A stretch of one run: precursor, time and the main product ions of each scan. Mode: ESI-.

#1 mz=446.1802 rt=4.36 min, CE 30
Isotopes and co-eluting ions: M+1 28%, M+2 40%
m/e	height
52.896	33
130.087	219
147.038	33
201.073	49
202.079	1000
202.102	59
203.087	541
227.104	40

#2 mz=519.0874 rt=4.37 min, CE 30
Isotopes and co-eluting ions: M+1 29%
m/e	height
60.934	31
101.036	32
160.007	64
173.089	30
183.077	84
201.071	59
202.079	1000
202.102	59
203.087	606
224.068	127
227.068	113
261.055	55

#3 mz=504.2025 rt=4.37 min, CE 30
m/e	height
144.024	65
179.048	29
198.934	35
201.072	38
202.079	1000
203.086	527
224.068	34
225.051	33
284.320	29
384.179	39

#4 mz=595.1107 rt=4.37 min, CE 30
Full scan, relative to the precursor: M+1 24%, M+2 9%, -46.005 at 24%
m/e	height
106.935	26
125.141	29
166.018	126
202.079	1000
202.102	57
203.086	446
286.060	49
432.046	31
535.036	30

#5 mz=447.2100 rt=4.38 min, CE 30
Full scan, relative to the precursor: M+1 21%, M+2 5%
m/e	height
130.087	470
201.071	96
202.055	55
202.079	1000
203.086	587
249.125	32
313.772	30
327.165	71
343.798	30

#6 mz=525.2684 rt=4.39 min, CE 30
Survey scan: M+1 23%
m/e	height
101.122	32
196.136	30
200.104	30
201.072	56
202.079	1000
203.086	512
407.689	32
490.198	35

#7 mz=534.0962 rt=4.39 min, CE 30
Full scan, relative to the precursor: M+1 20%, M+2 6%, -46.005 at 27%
m/e	height
60.085	29
98.025	50
105.997	37
124.007	40
160.008	37
202.079	1000
202.102	61
203.086	499
224.068	36
242.078	144
270.052	32
276.068	56

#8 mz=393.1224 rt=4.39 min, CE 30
m/e	height
119.017	27
128.036	71
143.046	49
201.072	48
202.079	1000
202.102	63
203.086	458
226.128	26
255.088	33
356.195	34

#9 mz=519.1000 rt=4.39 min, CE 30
m/e	height
105.997	41
155.083	34
160.008	41
183.078	76
201.071	71
202.055	47
202.079	1000
203.086	519
224.067	95
227.068	97
261.056	56
305.711	39
401.075	37
471.299	37

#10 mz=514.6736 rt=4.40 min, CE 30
m/e	height
78.959	59
180.078	68
202.079	1000
202.102	56
203.087	482
224.068	223
256.039	33
258.053	47

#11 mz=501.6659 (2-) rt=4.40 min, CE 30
m/e	height
114.068	34
125.369	29
134.048	54
158.926	38
202.079	1000
202.102	56
203.086	541
373.688	29

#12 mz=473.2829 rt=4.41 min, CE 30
m/e	height
61.988	54
201.072	36
202.079	1000
202.102	63
203.086	495
273.087	35
473.281	241

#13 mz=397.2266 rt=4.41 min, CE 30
m/e	height
61.988	188
201.070	42
202.079	1000
203.086	505
242.103	75
341.350	30
397.224	148

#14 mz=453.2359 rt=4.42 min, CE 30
m/e	height
115.398	30
202.079	1000
202.102	66
203.086	511

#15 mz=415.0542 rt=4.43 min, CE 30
m/e	height
61.014	31
201.072	62
202.079	1000
203.087	490
240.940	36
313.790	31

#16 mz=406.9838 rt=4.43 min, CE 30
m/e	height
112.938	43
201.072	33
202.055	64
202.079	1000
203.087	458
246.779	32
305.902	29
327.029	33

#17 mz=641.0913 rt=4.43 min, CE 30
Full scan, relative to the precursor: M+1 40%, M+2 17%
m/e	height
173.026	44
202.055	55
202.079	1000
203.086	575
263.026	33
286.082	29
319.267	31

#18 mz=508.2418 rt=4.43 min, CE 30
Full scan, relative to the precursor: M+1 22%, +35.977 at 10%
m/e	height
126.056	27
201.072	74
202.079	1000
202.102	56
203.086	604

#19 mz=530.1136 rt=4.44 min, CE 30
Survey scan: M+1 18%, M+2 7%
m/e	height
128.035	41
143.046	49
144.024	71
155.029	33
201.070	55
202.079	1000
203.086	581
225.046	125
272.090	57
470.822	35

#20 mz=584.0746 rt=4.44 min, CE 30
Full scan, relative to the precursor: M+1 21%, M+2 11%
m/e	height
100.003	33
202.079	1000
203.087	515
235.033	53
246.050	40
248.818	33
249.049	89
293.039	94
325.012	111
327.027	107

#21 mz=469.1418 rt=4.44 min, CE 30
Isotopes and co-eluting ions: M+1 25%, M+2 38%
m/e	height
178.039	31
201.072	45
202.079	1000
203.086	497

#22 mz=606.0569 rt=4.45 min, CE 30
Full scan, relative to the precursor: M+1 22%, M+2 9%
m/e	height
95.906	29
202.079	1000
202.102	53
203.086	454
222.887	28
224.066	49
249.050	50
320.034	33
325.013	89
329.225	27
370.883	31

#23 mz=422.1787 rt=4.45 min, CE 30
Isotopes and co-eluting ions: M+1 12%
m/e	height
101.025	37
136.088	29
157.062	69
185.855	31
201.069	30
202.079	1000
202.102	59
203.086	461
302.046	39
314.364	30
371.317	30

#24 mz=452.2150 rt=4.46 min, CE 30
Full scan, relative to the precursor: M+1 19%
m/e	height
79.455	36
82.682	36
106.422	31
202.079	1000
203.086	591
205.013	33
259.549	31
291.394	34
384.546	36

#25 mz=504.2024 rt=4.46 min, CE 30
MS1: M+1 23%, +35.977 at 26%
m/e	height
88.871	26
201.070	38
202.079	1000
203.086	491
268.125	28
312.811	33
366.167	37
406.999	28

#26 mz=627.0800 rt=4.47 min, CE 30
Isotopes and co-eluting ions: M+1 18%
m/e	height
201.071	76
202.055	66
202.079	1000
202.102	57
203.087	521
284.034	58
302.047	43
483.340	28

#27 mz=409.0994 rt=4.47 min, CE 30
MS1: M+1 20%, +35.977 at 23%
m/e	height
62.048	30
119.017	51
179.212	27
183.150	29
201.070	33
202.079	1000
203.087	487
221.032	55
242.751	26

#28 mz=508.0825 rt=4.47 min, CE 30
m/e	height
126.055	32
201.071	52
202.055	68
202.079	1000
203.086	554
269.888	29

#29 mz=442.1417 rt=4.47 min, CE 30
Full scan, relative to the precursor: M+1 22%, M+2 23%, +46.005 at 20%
m/e	height
61.988	66
71.014	32
78.959	44
96.970	79
128.035	32
135.945	27
201.071	51
202.055	56
202.079	1000
203.086	546
268.130	121

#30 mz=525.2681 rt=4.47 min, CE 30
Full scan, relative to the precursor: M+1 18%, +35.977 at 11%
m/e	height
61.164	27
107.316	31
112.402	27
138.348	27
201.071	47
202.079	1000
203.086	538

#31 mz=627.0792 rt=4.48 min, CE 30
m/e	height
201.072	28
202.055	58
202.079	1000
202.102	59
203.086	519
239.901	29
294.203	33
309.806	29
524.662	35
535.324	28

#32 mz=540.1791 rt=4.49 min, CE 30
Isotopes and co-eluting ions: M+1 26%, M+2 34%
m/e	height
126.056	39
195.077	37
197.094	54
201.070	39
202.079	1000
203.086	499
209.094	33
249.051	72
268.130	41
346.055	38
366.167	139
384.177	81
415.509	29
525.608	32

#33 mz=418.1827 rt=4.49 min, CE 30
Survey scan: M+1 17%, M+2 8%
m/e	height
59.014	33
175.058	30
197.092	49
201.073	46
202.079	1000
203.086	502
247.972	28

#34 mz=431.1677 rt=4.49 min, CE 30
m/e	height
113.844	31
119.017	86
126.056	45
138.896	32
153.067	98
165.067	97
201.070	39
202.079	1000
203.086	513
206.119	35
223.147	62
249.125	133
267.135	89
292.130	53

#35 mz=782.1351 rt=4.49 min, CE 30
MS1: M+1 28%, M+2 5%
m/e	height
96.970	195
192.992	32
201.071	69
202.079	1000
202.102	54
203.086	526
225.946	31
241.074	126
271.917	31
337.098	58
346.057	58
383.064	30
466.141	33

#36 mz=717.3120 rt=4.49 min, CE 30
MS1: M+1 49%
m/e	height
98.917	31
162.875	31
165.127	41
201.071	46
202.079	1000
202.102	63
203.086	544
271.057	34
279.945	32
650.953	37

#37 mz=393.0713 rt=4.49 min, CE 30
m/e	height
114.021	34
119.017	37
124.008	33
128.036	30
201.072	41
202.079	1000
202.102	60
203.086	456
255.086	34

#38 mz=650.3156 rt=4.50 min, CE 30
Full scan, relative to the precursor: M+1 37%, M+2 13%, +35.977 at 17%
m/e	height
118.003	31
201.069	43
202.079	1000
202.102	64
203.086	597
482.496	30

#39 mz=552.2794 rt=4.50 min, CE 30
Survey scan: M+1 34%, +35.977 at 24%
m/e	height
61.919	31
144.076	33
201.071	50
202.079	1000
202.102	60
203.086	484
228.854	36
336.768	29

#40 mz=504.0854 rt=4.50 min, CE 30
m/e	height
141.902	33
201.071	66
202.055	52
202.079	1000
202.102	63
203.086	566
224.067	48
226.935	30
333.154	35
372.768	36
384.176	41

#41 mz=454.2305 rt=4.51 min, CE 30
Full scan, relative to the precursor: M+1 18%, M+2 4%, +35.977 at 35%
m/e	height
114.151	34
201.070	68
202.079	1000
202.102	52
203.086	559
222.029	30

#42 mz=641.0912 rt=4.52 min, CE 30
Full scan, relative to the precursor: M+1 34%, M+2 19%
m/e	height
94.997	54
107.975	31
201.071	43
202.079	1000
203.087	511

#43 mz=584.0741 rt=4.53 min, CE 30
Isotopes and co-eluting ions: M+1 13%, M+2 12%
m/e	height
133.822	31
201.071	47
202.055	59
202.079	1000
202.102	57
203.086	540
214.977	27
249.049	33
288.132	29
325.009	52
327.028	37
392.114	34

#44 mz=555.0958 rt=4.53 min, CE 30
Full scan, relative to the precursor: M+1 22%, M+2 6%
m/e	height
150.189	27
198.089	29
201.070	38
202.079	1000
203.086	489
206.974	24
226.904	32
246.047	27
264.060	44

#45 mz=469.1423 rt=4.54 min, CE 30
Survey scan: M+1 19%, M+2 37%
m/e	height
128.956	31
175.993	27
197.094	51
201.072	44
202.079	1000
203.086	531
248.861	24
273.983	29

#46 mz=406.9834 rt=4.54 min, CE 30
m/e	height
95.925	24
183.132	27
188.118	27
201.073	44
202.079	1000
203.086	481
327.026	36

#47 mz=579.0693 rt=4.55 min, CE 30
m/e	height
201.071	37
202.079	1000
203.086	535
213.052	36
241.052	39

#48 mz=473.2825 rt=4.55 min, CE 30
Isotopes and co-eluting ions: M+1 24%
m/e	height
153.939	33
174.097	24
195.052	41
201.072	48
202.055	58
202.079	1000
202.102	50
203.086	568
325.046	31
456.332	28
473.279	70

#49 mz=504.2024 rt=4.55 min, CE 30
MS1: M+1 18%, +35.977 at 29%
m/e	height
184.963	26
201.072	35
202.058	32
202.079	1000
203.086	483
224.068	36
366.168	36
384.172	64

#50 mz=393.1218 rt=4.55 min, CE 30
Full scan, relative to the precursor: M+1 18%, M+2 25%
m/e	height
90.038	30
119.017	41
201.071	52
202.055	62
202.079	1000
203.086	553

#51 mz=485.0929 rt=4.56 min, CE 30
m/e	height
147.024	30
200.050	34
201.042	26
201.071	43
202.079	1000
202.102	49
203.086	510
224.068	75

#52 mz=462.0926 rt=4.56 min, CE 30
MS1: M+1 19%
m/e	height
96.960	63
144.824	25
153.000	37
180.981	34
201.071	55
202.079	1000
203.086	521
282.029	57
402.070	77
462.092	448

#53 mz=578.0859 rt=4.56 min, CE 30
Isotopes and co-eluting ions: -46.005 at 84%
m/e	height
201.070	58
202.055	56
202.079	1000
202.102	60
203.086	595
207.199	31
491.398	33

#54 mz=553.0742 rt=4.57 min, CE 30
m/e	height
143.046	29
201.071	78
202.079	1000
203.086	511
253.048	30
363.720	27

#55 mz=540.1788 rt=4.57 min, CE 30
m/e	height
201.072	59
202.079	1000
203.086	513

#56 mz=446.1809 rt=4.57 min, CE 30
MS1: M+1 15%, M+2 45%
m/e	height
130.015	29
201.072	49
202.079	1000
203.087	451

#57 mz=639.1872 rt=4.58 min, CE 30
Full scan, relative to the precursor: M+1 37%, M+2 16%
m/e	height
87.009	220
165.134	29
170.047	38
197.007	36
201.072	44
202.079	1000
202.102	58
203.086	478
234.026	29
382.075	30

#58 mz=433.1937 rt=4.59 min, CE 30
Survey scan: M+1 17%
m/e	height
80.965	29
87.009	49
113.036	49
116.072	810
201.071	67
202.079	1000
203.087	454
204.031	31
213.088	98
230.113	35
245.971	34
295.132	33
313.149	167

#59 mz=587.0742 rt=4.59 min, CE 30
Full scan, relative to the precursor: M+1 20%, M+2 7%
m/e	height
65.918	25
72.964	29
201.072	30
202.079	1000
203.086	509
249.050	110
293.040	61
315.009	27
325.013	81
327.029	74

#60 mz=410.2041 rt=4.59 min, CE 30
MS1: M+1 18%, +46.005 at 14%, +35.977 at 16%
m/e	height
126.057	43
129.067	43
179.005	30
197.093	44
200.105	57
201.071	49
202.056	52
202.079	1000
202.102	54
203.086	537
204.189	33
266.847	33

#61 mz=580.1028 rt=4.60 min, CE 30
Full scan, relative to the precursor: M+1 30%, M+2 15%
m/e	height
124.041	36
141.067	37
144.012	35
151.052	63
152.035	35
169.063	87
195.041	87
201.072	64
202.079	1000
203.086	568
241.047	145
241.076	37
272.086	48
315.092	37

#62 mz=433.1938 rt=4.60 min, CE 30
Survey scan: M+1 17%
m/e	height
66.038	29
75.053	33
101.106	31
113.036	37
116.072	540
169.100	34
201.070	51
202.079	1000
202.102	62
203.086	583
213.088	77
269.265	36
313.151	107

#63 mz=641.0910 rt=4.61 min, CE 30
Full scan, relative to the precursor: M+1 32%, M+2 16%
m/e	height
87.009	33
94.997	59
198.973	27
202.079	1000
203.086	498
608.305	34

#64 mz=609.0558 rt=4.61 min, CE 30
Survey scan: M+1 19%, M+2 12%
m/e	height
128.034	29
202.079	1000
202.102	57
203.086	490
216.933	31
226.084	38
249.051	48
286.050	43
325.012	91
327.024	67

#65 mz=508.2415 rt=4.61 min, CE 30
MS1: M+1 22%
m/e	height
61.992	28
85.963	31
202.079	1000
203.086	498

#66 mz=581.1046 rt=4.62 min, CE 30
m/e	height
139.939	32
141.067	116
151.052	74
152.035	71
169.063	98
195.041	120
196.026	37
197.057	54
201.071	38
202.055	61
202.079	1000
203.086	516
241.048	155
272.090	48

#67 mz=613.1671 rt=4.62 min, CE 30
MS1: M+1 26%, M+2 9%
m/e	height
85.996	28
87.009	255
170.047	37
201.072	46
202.079	1000
203.086	545
292.053	30
395.037	30

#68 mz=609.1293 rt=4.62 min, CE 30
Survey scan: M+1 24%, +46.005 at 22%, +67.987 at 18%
m/e	height
91.883	29
126.046	31
201.070	42
202.079	1000
203.087	436
226.082	35
249.049	72
260.073	33
286.050	83
304.062	85
325.011	140
327.028	40
455.023	33

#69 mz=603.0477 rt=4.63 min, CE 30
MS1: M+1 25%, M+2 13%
m/e	height
98.054	27
201.069	35
202.079	1000
203.086	498
265.022	55
297.770	37
328.060	27
340.986	74
343.001	53

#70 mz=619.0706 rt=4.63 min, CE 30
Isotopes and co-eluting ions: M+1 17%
m/e	height
158.926	131
201.074	62
202.079	1000
203.086	564
210.038	31
282.038	120
380.014	307

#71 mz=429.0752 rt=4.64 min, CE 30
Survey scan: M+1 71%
m/e	height
78.959	35
119.017	50
124.007	108
126.055	38
153.068	49
165.068	54
188.024	33
201.072	61
202.079	1000
203.086	468
208.819	32

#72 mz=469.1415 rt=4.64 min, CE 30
m/e	height
61.989	38
129.967	33
158.101	34
167.045	37
201.072	33
202.079	1000
203.087	487

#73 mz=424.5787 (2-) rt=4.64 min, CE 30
m/e	height
96.970	67
115.051	57
134.047	401
158.926	83
202.079	1000
203.086	491
211.001	83
272.958	80
326.044	56
357.090	61
408.011	89
441.144	58
503.106	114
770.198	72

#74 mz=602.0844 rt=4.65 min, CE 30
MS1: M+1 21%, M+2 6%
m/e	height
201.073	57
202.055	50
202.079	1000
203.086	599
257.746	32
263.028	55
294.073	42
326.043	99
328.058	156
337.898	37
340.984	45
489.555	42

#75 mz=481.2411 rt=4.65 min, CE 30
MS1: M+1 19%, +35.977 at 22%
m/e	height
54.995	30
141.066	33
199.171	30
201.071	68
202.079	1000
203.086	481
359.802	32
468.116	34

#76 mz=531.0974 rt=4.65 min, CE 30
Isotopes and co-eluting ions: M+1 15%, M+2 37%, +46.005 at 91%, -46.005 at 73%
m/e	height
99.988	30
143.047	28
180.982	28
196.021	36
201.072	45
202.055	59
202.079	1000
202.102	57
203.086	512
224.068	57
396.079	29

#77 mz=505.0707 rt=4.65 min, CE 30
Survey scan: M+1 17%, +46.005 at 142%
m/e	height
143.047	28
156.078	29
174.040	72
196.024	36
201.071	39
202.055	57
202.079	1000
202.102	49
203.086	537
203.993	31
224.068	79
256.836	31
384.175	47

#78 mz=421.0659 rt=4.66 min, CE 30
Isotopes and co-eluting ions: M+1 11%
m/e	height
80.965	77
81.069	34
82.968	47
96.960	40
103.070	40
201.070	46
202.079	1000
203.086	508
361.046	69
365.109	39
416.900	43
421.063	347

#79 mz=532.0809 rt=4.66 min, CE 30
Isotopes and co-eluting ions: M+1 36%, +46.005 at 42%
m/e	height
101.966	33
124.007	39
128.035	79
143.047	34
180.874	37
200.050	47
201.071	59
202.079	1000
203.087	510
224.068	125
242.079	33
333.073	37

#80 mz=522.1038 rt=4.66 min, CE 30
m/e	height
105.997	43
126.056	39
155.083	48
165.068	33
174.042	37
183.078	128
202.079	1000
202.102	73
203.086	501
227.066	177
228.070	55
261.055	79
272.180	34
326.040	48

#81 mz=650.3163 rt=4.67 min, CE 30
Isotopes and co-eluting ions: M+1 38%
m/e	height
201.071	50
202.079	1000
202.102	67
203.086	556
313.179	39
510.119	40
596.532	37

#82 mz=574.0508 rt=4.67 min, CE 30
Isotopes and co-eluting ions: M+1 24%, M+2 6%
m/e	height
158.926	81
183.043	30
201.073	52
202.079	1000
203.086	528
226.989	188
234.931	31
408.012	98
426.022	58

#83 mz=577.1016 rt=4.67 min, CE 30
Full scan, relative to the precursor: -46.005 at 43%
m/e	height
95.098	38
98.028	31
201.072	42
202.079	1000
203.086	544
224.067	70
250.810	33
253.047	76
326.651	36
359.050	35

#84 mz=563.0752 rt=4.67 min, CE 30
m/e	height
105.997	68
160.008	107
165.067	104
180.078	76
181.062	86
202.079	1000
203.086	483
224.068	339
225.048	214
227.068	76
253.047	333
254.050	89
271.058	116
303.029	88

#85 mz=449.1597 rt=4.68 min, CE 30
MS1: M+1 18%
m/e	height
111.090	34
202.079	1000
203.086	521
223.144	45
249.123	80
267.137	64
293.112	33
311.126	56

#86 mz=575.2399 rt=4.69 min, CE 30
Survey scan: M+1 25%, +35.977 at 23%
m/e	height
202.055	68
202.079	1000
203.086	515
415.237	34
482.220	36

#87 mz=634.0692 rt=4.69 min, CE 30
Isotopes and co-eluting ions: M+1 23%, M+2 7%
m/e	height
67.095	38
78.959	33
158.925	46
201.074	57
202.079	1000
203.086	498
326.041	49
384.981	37

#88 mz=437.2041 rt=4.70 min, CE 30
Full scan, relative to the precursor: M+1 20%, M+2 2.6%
m/e	height
68.075	32
126.056	55
127.020	41
201.071	65
202.079	1000
202.102	63
203.086	523

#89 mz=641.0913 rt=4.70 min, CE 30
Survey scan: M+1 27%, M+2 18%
m/e	height
94.997	72
173.025	46
201.070	55
202.055	69
202.079	1000
203.086	523
242.041	34
469.138	30
548.812	33

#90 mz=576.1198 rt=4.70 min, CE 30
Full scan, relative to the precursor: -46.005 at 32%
m/e	height
82.108	32
171.188	31
201.072	45
202.079	1000
202.102	60
203.086	502
224.068	36

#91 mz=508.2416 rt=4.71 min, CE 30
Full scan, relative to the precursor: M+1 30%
m/e	height
56.897	24
61.886	22
69.039	24
201.071	75
202.056	24
202.079	1000
203.086	427
419.458	24
431.774	23

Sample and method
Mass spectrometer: Thermo Orbitrap Exploris 120
Run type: pooled QC
Run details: chromatography: HILIC; ACQUITY UPLC BEH Amide (150 x 2.1 mm, 1.7 μm); material: Tumor cells
Title: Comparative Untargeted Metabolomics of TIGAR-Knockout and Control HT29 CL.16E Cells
